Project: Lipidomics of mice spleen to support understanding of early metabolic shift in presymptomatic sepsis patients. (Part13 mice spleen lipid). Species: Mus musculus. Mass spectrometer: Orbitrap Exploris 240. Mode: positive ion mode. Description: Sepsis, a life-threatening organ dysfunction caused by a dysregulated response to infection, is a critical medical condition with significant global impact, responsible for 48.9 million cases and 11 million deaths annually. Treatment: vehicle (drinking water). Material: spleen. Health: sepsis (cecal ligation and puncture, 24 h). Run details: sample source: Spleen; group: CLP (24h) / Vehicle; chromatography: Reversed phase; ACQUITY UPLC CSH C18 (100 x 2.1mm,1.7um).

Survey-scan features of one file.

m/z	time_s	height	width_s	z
690.139	190	6.1e5	3	1
331.248	190	2.9e5	7	-
512.415	190	2.7e5	43	1
593.442	190	2.5e5	5	2
525.310	190	2.4e5	3	-
576.418	190	2.2e5	4	-
875.520	190	2.1e5	5	1
892.542	190	1.9e5	18	-
511.257	191	8.7e5	7	1
761.651	191	3.6e5	5	-
610.489	191	2.8e5	3	-
765.606	191	2.4e5	7	-
876.471	191	1.8e5	5	-
336.326	192	4.3e5	3	1
798.699	192	2.0e6	3	1
770.668	192	1.4e6	4	1
784.686	192	6.1e5	3	1
797.702	192	4.2e5	4	-
571.429	192	4.0e5	4	2
597.115	192	2.1e5	5	1
579.105	192	1.9e5	10	-
593.158	193	8.0e5	5	1
772.464	193	5.2e5	4	1
716.400	193	4.4e5	4	1
526.431	193	2.8e5	43	-
642.174	193	2.6e5	3	-
550.236	194	1.8e6	4	1
449.115	194	7.4e5	4	1
429.089	194	1.6e6	4	1
505.178	194	9.7e5	3	1
658.202	194	5.7e5	4	1
564.251	194	4.4e5	3	1
379.282	194	3.8e5	3	-
403.278	194	3.7e5	4	1
549.416	194	3.7e5	5	2
635.128	194	3.5e5	3	1
357.300	194	2.0e5	3	-
614.484	194	1.9e5	37	1
630.171	195	7.4e5	3	-
632.170	195	5.5e5	3	-
672.218	195	2.8e5	3	-
686.236	195	2.7e5	3	1
570.458	195	2.5e5	39	-
673.221	195	2.3e5	3	1
450.358	195	2.3e5	3	-
540.447	195	2.2e5	38	-
651.103	195	1.9e5	3	-
415.212	195	1.9e5	8	-
566.462	195	1.8e5	3	-
391.284	196	6.1e5	4	1
413.266	196	5.0e5	4	1
464.374	196	4.9e5	4	1
537.148	196	3.8e5	4	-
415.037	196	3.2e5	4	-
976.533	196	2.1e5	3	1
582.207	196	1.8e6	3	1
503.108	196	1.2e6	4	1
447.099	196	1.1e6	4	1
575.105	196	8.2e5	4	1
559.131	196	7.8e5	4	1
596.223	196	5.3e5	5	1
436.342	196	3.9e5	3	-
524.129	197	1.3e6	3	1
507.103	197	8.9e5	3	1
656.226	197	6.5e5	8	1
778.211	197	6.2e5	4	1
527.403	197	2.8e5	6	2
505.085	197	1.9e5	3	-
568.192	198	6.5e5	4	1
521.117	198	4.7e5	5	1
649.124	198	2.3e5	3	1
505.390	199	2.2e5	4	2
522.436	199	2.1e5	3	-
666.464	199	1.8e5	3	-
416.373	200	1.7e6	4	1
444.405	200	1.6e6	4	1
259.190	200	1.0e6	3	1
430.389	200	8.5e5	4	1
409.272	200	7.7e5	4	1
602.432	200	2.7e5	4	1
241.180	200	2.3e5	3	-
529.345	200	1.9e5	3	1
593.158	201	4.7e5	4	-
594.158	201	3.1e5	4	1
476.395	202	1.8e5	3	1
588.447	202	3.7e5	4	1
593.403	202	2.9e5	3	1
644.512	202	2.9e5	3	1
524.130	204	2.3e5	3	-
452.446	204	8.9e5	4	1
778.211	204	3.5e5	5	1
679.562	206	2.5e5	3	1
297.082	206	1.3e6	4	-
355.070	206	1.0e6	4	1
299.062	206	6.5e5	5	-
461.151	206	3.8e5	3	1
298.082	206	3.2e5	4	-
506.209	206	3.0e5	3	1
340.285	206	3.0e5	5	2
499.107	206	2.6e5	4	1
281.051	206	2.1e5	5	-
221.084	206	2.0e5	3	-
552.462	206	1.8e5	4	-
656.226	207	1.0e6	3	1
593.158	207	7.5e5	3	1
431.068	207	5.9e5	3	1
670.242	207	3.9e5	5	-
759.566	207	3.3e5	5	1
611.167	207	2.7e5	4	-
649.124	207	2.3e5	4	1
684.258	207	2.3e5	3	1
633.148	207	2.1e5	3	-
429.088	207	2.1e5	4	1
538.145	208	1.9e6	4	1
521.118	208	7.2e5	4	1
482.405	208	2.6e5	43	-
612.165	208	2.1e5	4	1
658.204	208	2.0e6	4	1
595.135	208	1.0e6	3	1
635.128	208	8.8e5	3	1
672.219	208	8.5e5	3	1
651.101	208	7.1e5	3	1
686.234	208	2.8e5	3	1
523.095	208	2.0e5	4	-
812.567	209	3.7e5	4	1
756.505	209	3.3e5	3	1
558.406	212	5.3e5	4	1
512.467	212	5.3e5	4	1
485.318	212	2.2e5	4	1
690.140	212	2.1e5	4	1
473.318	214	1.6e6	4	1
518.376	214	5.2e5	3	1
532.391	214	3.0e5	3	1
584.451	214	8.2e5	4	1
566.176	215	1.9e6	4	1
299.062	215	8.7e5	5	-
580.192	215	6.2e5	4	1
297.082	215	5.1e5	5	-
559.074	215	3.7e5	4	1
503.107	215	3.6e5	3	1
555.361	215	2.6e5	7	1
438.379	215	2.5e5	42	-
281.052	215	2.4e5	5	-
225.043	215	2.2e5	4	-
300.061	215	2.1e5	5	-
355.070	217	4.7e5	5	1
478.178	217	4.7e5	4	1
407.350	218	2.1e5	3	1
688.161	219	3.0e5	5	1
694.417	219	2.5e5	5	1
282.905	219	2.1e5	30	-
562.402	220	1.6e6	4	1
489.313	220	6.8e5	4	1
534.371	220	4.0e5	3	1
560.423	221	1.5e6	4	1
497.258	221	1.4e6	3	1
502.344	221	6.7e5	3	1
490.344	221	3.7e5	3	-
388.394	222	1.4e6	79	-
546.407	222	1.2e6	3	-
268.978	224	1.4e6	5	-
710.167	224	1.3e6	5	-
884.544	225	1.8e6	3	-
225.043	225	1.6e6	5	-
299.062	225	2.0e6	5	-
519.139	225	1.8e6	5	-
743.240	225	1.7e6	5	-
225.061	225	1.6e6	5	-
298.083	225	1.4e6	5	-
746.223	225	1.3e6	5	-
227.452	225	1.2e6	6	-
747.221	225	1.0e6	5	-
521.118	227	1.3e6	3	-
634.151	227	8.1e5	3	-
649.124	228	1.2e6	5	-
670.241	228	7.1e5	3	-
368.425	229	3.8e5	55	-
389.397	229	3.7e5	31	-
222.112	229	2.2e5	54	-
476.306	230	1.8e5	53	-
558.405	231	2.6e5	5	-
499.334	231	1.8e6	5	1
354.409	231	1.5e6	5	1
566.441	231	2.2e5	3	-
419.350	232	3.2e5	5	1
669.153	233	2.2e5	3	-
438.379	234	1.9e5	53	1
860.544	236	1.1e6	5	1
360.324	236	8.6e5	4	1
560.423	236	6.2e5	4	1
487.334	236	3.9e5	3	1
422.294	236	2.6e5	4	1
376.298	236	2.0e5	5	1
744.224	237	1.8e5	6	1
886.559	240	3.2e5	5	1
371.240	242	3.6e5	5	1
593.158	242	2.9e5	5	-
214.918	242	2.4e5	54	-
210.110	242	2.4e5	4	-
439.274	242	1.8e5	4	-
513.349	242	1.7e6	4	1
732.222	242	1.3e6	5	1
669.155	242	1.2e6	4	1
760.255	242	8.9e5	5	1
706.190	242	7.6e5	3	1
822.147	242	7.1e5	5	1
558.406	242	6.9e5	3	1
236.168	242	2.0e5	6	-
850.178	242	1.8e5	5	1
572.421	243	5.1e5	4	1
746.238	243	5.0e5	4	1
709.147	243	4.7e5	5	1
841.499	243	2.5e5	5	1
725.121	243	2.2e5	5	1
836.544	244	1.7e6	8	1
819.517	244	3.1e5	5	-
499.334	244	2.0e5	5	1
538.181	245	8.8e5	5	1
398.399	245	6.0e5	5	1
543.509	245	1.9e5	4	-
852.230	246	5.3e5	5	-
853.231	246	4.6e5	4	1
470.420	246	3.8e5	4	1
460.363	246	3.2e5	5	1
492.404	246	2.3e5	5	1
730.245	247	1.2e6	5	1
338.342	247	6.7e5	5	-
706.211	247	5.6e5	5	1
707.169	247	4.0e5	4	1
489.055	247	2.4e5	5	-
595.137	248	1.5e6	4	1
505.087	248	5.6e5	4	1
312.326	248	5.4e5	4	1
723.143	248	3.6e5	5	1
577.126	248	2.8e5	5	1
746.259	248	2.0e5	6	-
685.185	248	3.6e5	3	-
503.107	249	6.9e5	4	-
299.062	249	5.5e5	5	-
798.264	249	2.3e5	3	-
373.098	249	1.9e5	6	-
202.078	250	1.5e6	5	1
638.271	250	7.5e5	4	-
639.272	250	5.2e5	4	1
593.158	250	4.5e5	5	1
504.108	250	4.2e5	4	1
203.086	250	3.4e5	5	-
617.152	250	3.0e5	5	-
759.569	250	2.4e5	8	-
618.154	250	2.1e5	4	-
579.197	250	1.9e5	3	-
520.333	250	1.9e5	5	-
619.152	250	1.9e5	4	-
239.149	250	1.9e5	22	-
598.148	250	4.9e5	5	1
623.235	250	2.1e5	4	-
1006.767	251	9.7e5	5	1
656.226	251	3.0e5	7	1
934.640	251	2.8e5	4	1
956.573	251	2.1e5	3	-
955.569	251	2.0e5	3	-
822.147	252	6.4e5	4	1
336.260	252	4.1e5	4	3
642.211	252	8.4e5	4	1
586.438	253	3.7e5	5	1
513.349	253	1.8e5	5	1
862.559	254	2.4e5	5	1
538.447	254	1.8e5	5	1
852.230	255	3.0e5	6	1
758.276	256	2.9e5	5	1
685.186	256	2.1e5	5	-
795.517	257	5.6e5	5	1
817.499	257	2.9e5	5	1
777.508	257	1.8e5	5	1
337.274	257	1.8e5	5	1
538.181	258	6.3e5	5	1
598.148	260	2.4e5	5	1
886.559	260	2.0e5	4	1
856.512	261	3.2e5	5	1
488.395	261	2.7e5	4	1
698.499	262	8.2e5	4	1
712.515	262	5.1e5	4	1
727.143	262	4.9e5	7	-
653.441	262	3.1e5	5	1
822.147	262	8.4e5	5	1
838.559	262	4.2e5	5	1
574.438	262	3.6e5	5	1
729.142	262	2.8e5	7	-
501.350	262	1.9e5	4	1
714.250	263	3.5e5	4	1
850.179	263	1.9e5	5	1
429.089	263	1.9e5	13	-
804.227	264	7.6e5	6	1
818.241	264	3.6e5	7	1
728.143	264	3.4e5	7	-
817.276	264	1.9e5	8	3
503.887	264	9.8e5	5	2
783.110	264	8.1e5	6	1
667.177	264	5.3e5	8	1
852.230	264	2.6e5	5	-
809.223	264	1.8e5	5	-
1006.769	265	3.2e5	5	1
731.246	265	2.5e5	7	1
808.223	265	2.1e5	9	-
788.544	265	1.8e6	5	1
771.517	265	6.7e5	5	1
496.472	265	4.1e5	5	1
793.499	265	2.9e5	5	1
836.254	265	2.1e5	5	-
753.506	265	2.0e5	5	1
837.252	265	1.9e5	4	1
809.464	265	1.8e5	5	1
780.191	266	4.3e5	9	1
337.274	266	3.4e5	5	1
758.276	266	2.1e5	7	-
445.120	267	1.6e6	5	1
355.070	267	4.1e5	6	1
239.095	267	2.6e5	5	1
535.170	267	2.5e5	8	1
580.228	268	6.5e5	5	1
972.163	268	3.4e5	8	-
221.084	268	2.5e5	5	-
573.126	268	2.1e5	4	1
973.165	269	3.7e5	9	1
422.399	269	1.7e6	5	1
711.345	269	2.4e5	10	1
767.408	269	2.4e5	5	1
857.615	271	7.6e5	4	1
828.565	271	2.3e5	5	-
806.507	271	2.0e5	5	1
843.602	271	9.2e5	4	1
842.579	271	3.0e5	5	-
823.604	273	9.0e5	5	1
412.306	273	4.4e5	5	2
501.390	273	2.9e5	5	-
586.438	273	2.7e5	3	1
640.195	274	1.1e6	5	1
299.062	274	4.2e5	5	1
654.210	274	3.3e5	4	1
203.086	274	2.4e5	4	-
862.560	274	2.3e5	5	1
736.543	275	3.4e5	5	1
630.408	276	3.1e5	4	1
832.510	276	2.6e5	12	1
806.242	276	1.8e5	7	-
658.439	277	1.4e6	5	1
585.349	277	5.9e5	4	1
537.308	279	2.1e5	7	1
888.575	280	4.0e5	5	1
900.559	281	2.4e5	5	1
817.258	285	1.8e6	5	-
519.139	285	1.3e6	6	-
223.064	285	1.2e6	6	-
227.450	285	1.1e6	4	-
297.082	285	1.1e6	6	-
225.043	286	1.8e6	6	-
791.249	286	1.8e6	5	1
356.070	286	1.8e6	4	-
503.107	286	1.6e6	5	-
429.089	286	1.5e6	6	-
389.112	286	1.4e6	6	-
281.051	286	7.9e5	4	-
285.010	287	1.4e6	5	-
268.978	287	1.2e6	6	-
790.248	288	1.6e6	6	-
703.214	288	7.4e5	14	-
712.514	289	2.0e6	4	1
740.545	289	7.9e5	3	-
613.165	290	3.2e5	3	1
553.197	291	1.1e6	5	-
554.196	291	7.6e5	5	1
821.533	291	2.8e5	4	-
914.195	291	2.4e5	3	-
875.653	291	2.3e5	7	-
751.619	292	2.0e6	5	1
838.559	292	1.4e6	7	1
376.313	292	1.1e6	5	2
588.454	292	5.4e5	5	1
828.554	292	5.0e5	6	1
912.197	292	2.9e5	3	-
573.126	292	2.1e5	4	-
608.465	292	2.0e5	7	-
515.365	293	2.5e5	4	-
790.211	295	2.0e6	5	1
819.244	295	1.8e5	5	-
745.154	296	9.3e5	5	1
783.110	296	7.9e5	5	1
804.225	296	3.7e5	4	-
614.468	296	3.0e5	7	1
805.224	296	3.3e5	4	1
738.523	296	2.3e5	8	1
864.574	297	6.8e5	5	1
629.196	297	2.1e5	46	-
836.199	298	1.3e6	5	1
752.546	298	9.8e5	5	1
696.483	298	7.8e5	5	1
801.160	298	2.2e5	5	1
645.476	299	8.5e5	5	2
430.653	300	3.6e5	7	3
519.139	300	9.3e5	5	1
